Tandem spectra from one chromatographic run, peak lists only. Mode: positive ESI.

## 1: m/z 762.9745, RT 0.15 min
#peak_mz,Int.
622.024,100.0
677.963,38.2
623.035,34.0
721.948,25.3
540.007,23.8
695.966,21.6
602.021,14.4
502.006,13.9
280.046,13.6
142.081,12.7
477.983,12.2
506.927,11.9
143.092,11.7
604.043,11.4
425.893,11.2
539.903,11.2
572.090,10.7
627.601,10.4
319.988,10.2
523.672,10.2
739.967,10.2
740.970,10.2

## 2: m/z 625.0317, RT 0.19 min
#peak_mz,Int.
622.028,100.0
623.030,39.2
540.003,16.2
558.013,7.0
477.989,6.4
475.992,4.8
541.008,4.5
393.971,3.8
455.988,3.0

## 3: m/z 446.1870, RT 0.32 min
#peak_mz,Int.
104.071,100.0
86.064,23.3
87.045,20.5
87.066,12.3
106.057,6.0
294.087,5.3
106.075,5.1
80.104,5.0
147.084,4.6
268.942,4.6
105.078,4.5
175.121,4.5
115.036,4.4
286.145,4.3
247.045,4.1
235.013,4.0
160.049,3.9
172.108,3.8
202.091,3.8
84.043,3.7
174.081,3.7
228.072,3.7

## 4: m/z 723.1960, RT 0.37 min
#peak_mz,Int.
381.079,100.0
622.027,22.4
382.079,21.1
268.944,12.1
383.079,10.3
277.060,6.8
367.091,5.6
384.098,5.0
104.069,4.6
306.072,4.6
131.087,4.3
407.050,4.2
342.012,4.1
385.011,4.0
281.072,3.8
183.045,3.7
248.052,3.7
365.091,3.6
623.148,3.6
252.974,3.6
308.090,3.6
623.014,3.6

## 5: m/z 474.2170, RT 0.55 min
#peak_mz,Int.
132.102,100.0
86.098,44.7
133.105,25.3
130.048,9.5
240.109,8.2
258.118,8.1
230.062,6.8
172.090,6.2
133.058,5.7
284.102,5.6
154.070,5.1
127.040,4.9
87.057,4.5
163.049,4.3
346.097,4.3
152.057,4.2
267.093,3.9
116.038,3.7
241.110,3.7
266.095,3.7
166.058,3.6
256.097,3.5

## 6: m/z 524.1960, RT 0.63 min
#peak_mz,Int.
182.081,100.0
136.075,92.4
165.055,91.9
123.044,20.6
166.056,12.8
119.051,12.2
183.083,12.0
147.045,11.9
137.078,8.7
116.073,3.4
91.055,3.4

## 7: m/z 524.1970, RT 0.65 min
#peak_mz,Int.
182.081,100.0
165.054,98.3
136.075,71.7
183.083,13.9
123.044,13.9
166.059,10.8
147.043,10.4
137.079,7.5
130.048,4.5
91.054,3.3
167.055,3.2

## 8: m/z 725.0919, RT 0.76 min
#peak_mz,Int.
622.028,100.0
104.071,52.6
623.029,19.3
87.045,13.3
86.062,8.5
105.073,5.9
540.005,5.7
413.983,3.9
455.983,3.6
624.034,3.6
87.066,3.3

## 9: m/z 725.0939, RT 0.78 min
#peak_mz,Int.
622.029,100.0
104.071,36.8
623.029,14.8
87.045,9.6
105.078,4.4
624.030,4.4
87.067,3.6

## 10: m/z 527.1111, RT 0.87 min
#peak_mz,Int.
222.042,100.0
231.045,48.8
177.032,40.6
452.079,29.2
398.072,28.6
254.010,26.5
152.055,26.3
176.036,24.7
220.026,24.7
235.020,18.6
182.077,18.4
185.038,17.7
278.010,17.5
252.000,16.8
205.990,15.6
163.042,15.2
226.059,15.2
237.011,14.3
131.046,13.8
153.038,13.4
135.036,13.1
100.022,12.9

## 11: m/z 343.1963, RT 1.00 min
#peak_mz,Int.
152.056,100.0
135.029,30.1
110.037,11.4
168.090,9.4
153.041,6.5
183.152,6.3
129.100,4.1
126.064,3.6
151.064,3.3
232.138,3.1

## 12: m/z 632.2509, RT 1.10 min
#peak_mz,Int.
359.156,100.0
227.102,41.7
199.107,39.1
133.062,28.0
244.091,25.2
342.136,23.7
360.159,20.0
341.142,17.8
632.248,16.1
227.065,15.9
446.200,15.1
325.157,14.2
429.156,14.2
188.972,13.8
262.106,13.8
349.104,12.5
112.052,12.3
252.095,12.0
361.171,12.0
343.129,11.2
482.182,11.2
131.084,10.8

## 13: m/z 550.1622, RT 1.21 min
#peak_mz,Int.
152.056,100.0
385.084,16.2
284.098,13.8
176.014,8.8
238.015,6.9
137.046,5.8
222.020,5.2
153.059,4.9
371.057,4.9
339.077,4.8
367.071,4.8
135.030,4.7
120.082,3.4
220.005,3.3
285.101,3.2

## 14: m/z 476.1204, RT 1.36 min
#peak_mz,Int.
163.039,100.0
145.029,13.9
164.042,10.1
135.042,5.6
117.033,5.6
139.035,5.2
122.026,3.4

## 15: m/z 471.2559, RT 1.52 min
#peak_mz,Int.
183.149,100.0
261.117,35.2
244.094,34.7
211.143,24.5
147.075,23.9
325.185,20.8
202.081,18.0
227.065,15.9
185.056,14.9
184.151,12.2
136.040,12.1
226.083,11.8
326.168,11.1
86.098,9.7
228.134,8.7
471.257,8.6
199.071,8.0
212.148,7.7
129.068,6.8
210.040,6.8
116.032,6.7
262.120,6.5

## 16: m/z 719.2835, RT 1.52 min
#peak_mz,Int.
359.154,100.0
227.103,37.4
719.288,32.0
360.158,26.4
199.104,19.7
217.083,19.5
341.146,18.7
224.102,12.9
154.047,9.7
361.154,9.3
274.105,9.0
485.200,8.7
189.088,8.5
99.060,8.4
446.184,8.3
353.147,7.8
244.087,7.2
262.100,6.8
228.101,6.4
313.153,6.3
365.091,6.1
701.282,6.1

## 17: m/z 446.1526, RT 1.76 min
#peak_mz,Int.
152.056,100.0
135.032,22.2
145.048,13.7
153.059,12.1
102.055,9.2
51.950,8.4
293.211,7.8
162.952,6.6
131.005,6.2
154.061,6.2
242.072,6.2
357.058,6.2
223.038,5.9
244.999,5.9
134.955,5.8
136.027,5.8
176.989,5.8
195.036,5.8
275.057,5.8
251.064,5.6
306.023,5.6
233.054,5.5

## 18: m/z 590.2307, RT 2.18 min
#peak_mz,Int.
245.112,100.0
189.085,33.4
246.120,30.0
217.083,25.1
148.057,18.2
209.093,17.4
373.059,15.0
131.087,14.2
344.904,14.2
149.069,13.6
174.960,13.4
190.100,13.1
242.887,12.8
446.442,12.8
199.106,12.3
171.105,12.0
588.278,12.0
345.004,11.8
154.066,11.5
227.100,11.5
299.953,11.5
497.583,11.5

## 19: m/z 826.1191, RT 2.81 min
#peak_mz,Int.
622.029,100.0
188.070,39.8
205.097,19.8
623.030,13.8
189.073,5.2

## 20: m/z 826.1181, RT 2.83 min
#peak_mz,Int.
622.028,100.0
188.070,42.1
205.096,16.2
623.029,15.6
189.074,4.6
206.100,3.0

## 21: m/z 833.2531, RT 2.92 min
#peak_mz,Int.
205.096,100.0
188.070,99.7
189.073,17.4
146.061,14.6
206.102,10.3
249.049,7.5
571.045,7.0
708.771,7.0
199.836,6.9
335.017,6.5
433.146,6.3
448.133,6.3
529.229,6.2
537.167,6.2
214.026,6.0
627.128,6.0
668.875,5.9
159.086,5.7
601.020,5.7
569.084,5.3
187.039,5.2
188.039,5.2

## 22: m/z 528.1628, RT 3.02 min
#peak_mz,Int.
188.070,100.0
205.098,24.3
146.059,23.2
189.071,18.0
144.082,11.6
159.090,8.3
147.059,6.1
170.063,6.1
118.101,5.9
206.104,5.5
188.123,5.3
245.106,5.3
392.071,5.1
323.118,4.6
256.127,4.5
133.088,4.4
203.180,4.2
277.041,4.2
366.970,4.2
502.987,4.2
445.993,4.1
156.025,3.9

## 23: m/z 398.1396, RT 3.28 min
#peak_mz,Int.
147.060,100.0
268.077,33.7
115.960,32.9
149.073,31.5
380.129,30.7
118.031,28.4
133.970,26.2
142.083,26.2
120.083,22.4
147.023,20.4
157.035,19.3
151.982,18.2
130.053,18.0
289.978,17.7
186.982,16.3
110.070,15.7
144.083,15.7
267.158,15.7
251.064,15.5
234.072,15.2
198.973,14.6
134.044,14.1

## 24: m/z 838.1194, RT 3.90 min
#peak_mz,Int.
622.029,100.0
217.097,35.1
144.080,18.6
623.030,16.3
218.097,3.9
145.083,3.4

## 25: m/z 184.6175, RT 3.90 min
#peak_mz,Int.
136.062,100.0
110.072,33.2
119.034,27.3
118.943,21.8
126.055,21.2
97.973,19.7
120.014,19.4
93.045,18.6
95.063,17.0
137.063,16.6
138.955,13.8
85.027,13.3
129.073,12.7
121.073,12.2
81.045,12.0
113.964,11.8
138.052,11.8
130.961,11.4
83.066,10.0
111.073,10.0
116.059,10.0
94.051,9.4

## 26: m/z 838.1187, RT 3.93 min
#peak_mz,Int.
622.028,100.0
217.096,32.4
144.081,25.8
623.032,17.7
218.103,7.9
145.086,4.5
624.027,3.8
540.007,3.6

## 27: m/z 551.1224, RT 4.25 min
#peak_mz,Int.
163.038,100.0
135.044,22.0
429.066,20.0
237.008,15.4
164.044,11.7
411.055,11.2
145.028,10.8
323.040,10.2
375.036,10.2
393.049,9.1
117.034,7.6
367.025,7.1
331.009,6.6
412.066,6.1
305.025,5.9
389.133,5.7
173.122,5.6
273.022,5.5
213.004,5.4
102.057,5.3
231.022,5.2
124.993,5.0

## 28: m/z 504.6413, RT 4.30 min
#peak_mz,Int.
271.059,100.0
272.063,25.4
147.043,21.1
122.027,20.5
433.110,8.9
130.048,7.8
96.050,7.4
136.080,7.3
135.039,7.2
90.021,6.8
215.139,6.8
143.118,6.6
145.028,6.6
105.000,6.0
110.073,5.8
151.045,5.7
184.115,5.6
112.025,5.4
171.114,5.4
201.089,5.3
163.038,5.2
169.059,5.2

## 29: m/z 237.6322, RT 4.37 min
#peak_mz,Int.
123.044,100.0
124.047,17.8
105.035,12.2
135.041,10.8
222.113,9.5
236.129,8.3
91.056,7.7
165.054,6.9
137.059,6.4
112.116,5.5
147.042,5.3
145.028,5.2
98.061,5.0
125.001,4.8
84.083,4.7
106.036,4.6
113.963,4.6
118.036,4.5
164.061,4.5
72.073,4.3
120.078,4.2
223.120,4.2

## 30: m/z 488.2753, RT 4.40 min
#peak_mz,Int.
191.080,100.0
325.139,50.9
307.128,43.6
326.142,17.5
192.083,17.0
308.130,15.0
236.129,9.7
488.273,9.2
175.088,8.1
289.120,5.3
139.039,4.7
99.047,4.6
202.109,4.6
271.106,4.5
163.035,4.4
327.145,3.7
147.088,3.7
149.059,3.6
307.197,3.6
275.088,3.3
123.043,3.1

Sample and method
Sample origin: Solanum tuberosum
MS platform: maXis Impact
Method: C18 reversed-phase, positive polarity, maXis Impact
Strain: All Red
Flesh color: Red
Treatment: raw (unprocessed)
Material: potato tuber
Dataset: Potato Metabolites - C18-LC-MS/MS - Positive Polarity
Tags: Potato metabolites
Repository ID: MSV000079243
